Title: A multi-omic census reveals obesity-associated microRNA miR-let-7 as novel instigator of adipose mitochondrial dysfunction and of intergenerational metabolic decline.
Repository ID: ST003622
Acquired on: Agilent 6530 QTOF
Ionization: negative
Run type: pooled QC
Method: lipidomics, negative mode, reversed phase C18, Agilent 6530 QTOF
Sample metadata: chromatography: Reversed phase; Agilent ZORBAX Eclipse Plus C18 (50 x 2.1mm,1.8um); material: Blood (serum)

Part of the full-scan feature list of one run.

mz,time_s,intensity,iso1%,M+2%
389.196,147,4.9e3,22,16
499.173,152,3.6e3,-,-
241.221,157,1.3e4,17,-
467.320,158,4.0e3,38,-
499.177,160,3.9e3,-,-
421.160,161,4.2e3,-,-
479.323,161,3.5e3,32,-
695.313,162,8.4e3,39,13
353.205,162,3.1e3,-,-
446.209,166,3.5e3,-,-
443.242,167,5.0e4,24,-
437.225,167,7.8e3,28,-
607.247,167,6.3e3,31,-
415.214,167,6.1e3,23,-
683.233,167,3.3e3,34,20
279.237,167,1.2e6,19,3
361.239,167,1.8e5,21,4
736.521,167,1.1e5,45,16
581.457,167,2.0e4,43,11
525.245,167,1.6e4,28,8
663.459,167,1.6e4,43,-
745.462,167,6.7e3,52,15
519.228,167,5.6e3,33,-
739.515,167,5.4e3,-,-
377.213,167,4.7e3,28,-
601.230,167,4.2e3,39,-
463.210,167,3.3e3,-,-
665.442,167,3.1e3,-,-
327.237,168,2.1e5,22,3
409.239,168,3.8e4,26,6
629.456,168,1.1e4,44,13
818.523,168,8.8e3,55,20
491.243,168,8.0e3,31,10
711.458,168,6.3e3,54,-
364.216,168,4.8e3,-,-
610.410,168,9.5e3,40,10
391.249,168,4.1e3,-,-
653.456,168,3.5e3,59,-
605.457,169,9.4e3,45,12
687.459,169,5.4e3,46,-
549.245,169,3.2e3,37,-
303.237,169,2.5e5,21,3
385.239,169,4.1e4,27,5
467.242,169,1.0e4,24,-
489.281,171,5.0e3,-,-
762.535,172,6.6e3,54,20
267.236,172,1.9e4,22,-
349.239,173,3.4e3,28,17
313.082,176,8.0e3,34,19
980.017,176,2.9e5,21,4
119.039,176,2.0e5,7,-
339.237,178,3.3e4,28,-
605.407,178,5.7e3,39,-
583.248,181,1.1e4,28,-
391.211,181,6.7e3,22,-
411.255,181,5.6e3,33,-
659.232,181,4.9e3,-,-
255.237,181,1.5e6,18,2
337.240,181,2.4e5,20,-
419.242,181,8.7e4,22,4
615.460,181,2.8e4,39,9
533.457,181,2.8e4,35,8
501.245,181,2.8e4,28,5
329.252,181,2.6e4,25,4
697.462,181,1.3e4,46,14
413.226,181,1.1e4,31,10
495.229,181,9.4e3,30,-
691.446,181,5.2e3,49,15
773.450,181,4.3e3,48,19
893.679,181,3.7e3,49,20
435.216,181,3.7e3,23,33
341.114,181,3.3e3,-,-
353.213,182,7.6e3,-,-
577.230,182,6.7e3,-,-
779.466,182,6.4e3,53,17
156.996,182,6.1e3,-,-
855.453,182,3.8e3,54,-
367.250,182,4.7e3,28,-
665.249,182,3.7e3,31,-
323.223,183,3.3e3,-,-
305.252,185,3.8e4,20,3
387.255,185,6.0e3,29,-
417.324,186,3.7e3,30,-
537.381,187,5.2e3,39,-
588.432,189,5.1e3,-,-
329.252,190,3.1e4,25,5
411.255,190,6.3e3,29,-
349.239,191,3.9e3,-,-
366.232,192,1.0e4,24,-
393.266,192,6.2e3,26,-
889.724,192,6.0e3,63,23
971.726,192,5.5e3,68,26
913.499,192,3.7e3,50,-
475.267,192,3.1e3,27,-
281.253,193,2.5e6,21,2
363.255,193,3.9e5,20,3
445.257,193,1.1e5,23,5
585.488,193,6.1e4,41,9
667.491,193,5.1e4,43,10
527.260,193,3.3e4,28,6
749.494,193,2.1e4,43,14
439.241,193,1.5e4,26,11
521.243,193,1.1e4,29,-
379.230,193,9.4e3,27,20
831.497,193,8.4e3,50,20
743.476,193,7.3e3,48,17
603.245,193,6.6e3,35,11
825.479,193,5.5e3,49,17
461.233,193,4.7e3,32,-
661.474,193,4.6e3,49,18
907.482,193,4.4e3,51,20
1053.729,193,3.7e3,66,29
377.240,193,3.3e3,27,-
609.264,193,1.0e4,35,10
417.226,193,9.4e3,24,-
685.248,193,5.0e3,-,-
339.213,193,4.7e3,-,-
499.227,193,4.1e3,-,-
423.272,193,3.3e3,-,-
622.384,194,3.6e3,-,-
691.266,195,3.7e3,30,-
846.553,198,4.1e3,58,24
764.552,198,3.5e4,53,17
355.268,199,5.8e3,29,-
590.447,200,1.4e4,35,-
445.203,200,9.8e3,-,-
560.437,201,3.5e4,36,11
331.267,202,2.9e4,26,-
269.252,202,1.7e4,16,-
413.272,202,4.6e3,31,-
351.253,202,3.1e3,-,-
572.437,202,4.3e3,45,20
602.448,204,2.0e4,39,-
604.463,206,5.7e4,37,12
389.279,206,4.3e3,29,-
307.268,206,2.8e4,24,5
313.083,208,3.3e3,-,-
776.499,209,5.8e3,45,19
1370.778,210,3.3e3,75,35
574.454,212,2.6e5,34,11
656.455,212,8.8e3,39,15
295.267,213,7.0e3,-,-
587.455,213,4.2e3,32,-
616.463,214,2.0e4,38,-
586.453,214,9.7e3,-,-
618.479,217,6.6e4,37,12
604.464,218,1.3e4,37,12
357.283,219,3.1e3,24,-
59.080,221,3.5e3,-,-
529.276,222,8.9e3,28,-
419.242,222,3.9e3,28,-
441.257,222,3.9e3,-,-
523.260,222,3.5e3,27,-
283.268,223,4.7e5,19,2
365.270,223,6.7e4,22,4
447.273,223,2.1e4,27,6
611.278,223,4.6e3,32,-
671.521,223,3.5e3,42,-
369.304,224,2.4e4,22,5
451.307,224,5.5e3,29,-
59.080,224,3.5e3,-,-
397.302,226,5.7e3,-,-
588.469,230,2.0e5,35,11
670.471,230,6.2e3,47,21
309.283,231,7.1e4,21,3
473.288,231,3.8e3,33,-
391.286,232,9.6e3,29,7
600.468,232,5.8e3,48,-
630.479,233,6.7e3,42,-
521.387,234,2.0e4,33,11
603.390,234,7.0e3,34,-
632.494,235,2.0e4,40,15
59.080,236,3.6e3,-,-
239.093,238,3.3e3,-,-
641.411,239,8.4e3,45,16
239.062,239,5.0e3,-,-
733.551,240,5.9e3,42,15
614.484,241,7.2e3,-,-
915.520,244,4.3e3,-,-
297.282,244,4.0e3,-,-
833.520,244,4.6e4,51,14
857.520,247,1.8e5,49,-
881.519,247,1.5e4,59,-
939.521,248,1.2e4,58,-
143.995,248,6.0e3,-,-
239.099,248,3.6e3,-,-
602.484,249,5.5e4,41,13
499.174,251,3.2e3,-,-
759.566,251,3.0e4,44,12
841.569,251,3.8e3,62,-
859.532,252,3.1e4,46,15
923.584,253,3.2e3,64,48
887.618,253,8.3e3,57,32
883.535,255,8.9e4,49,-
745.503,256,7.6e3,47,-
965.536,256,5.9e3,56,26
747.566,257,1.1e4,45,12
1063.688,258,4.3e3,58,24
465.311,259,6.2e3,36,-
616.499,261,4.2e3,50,19
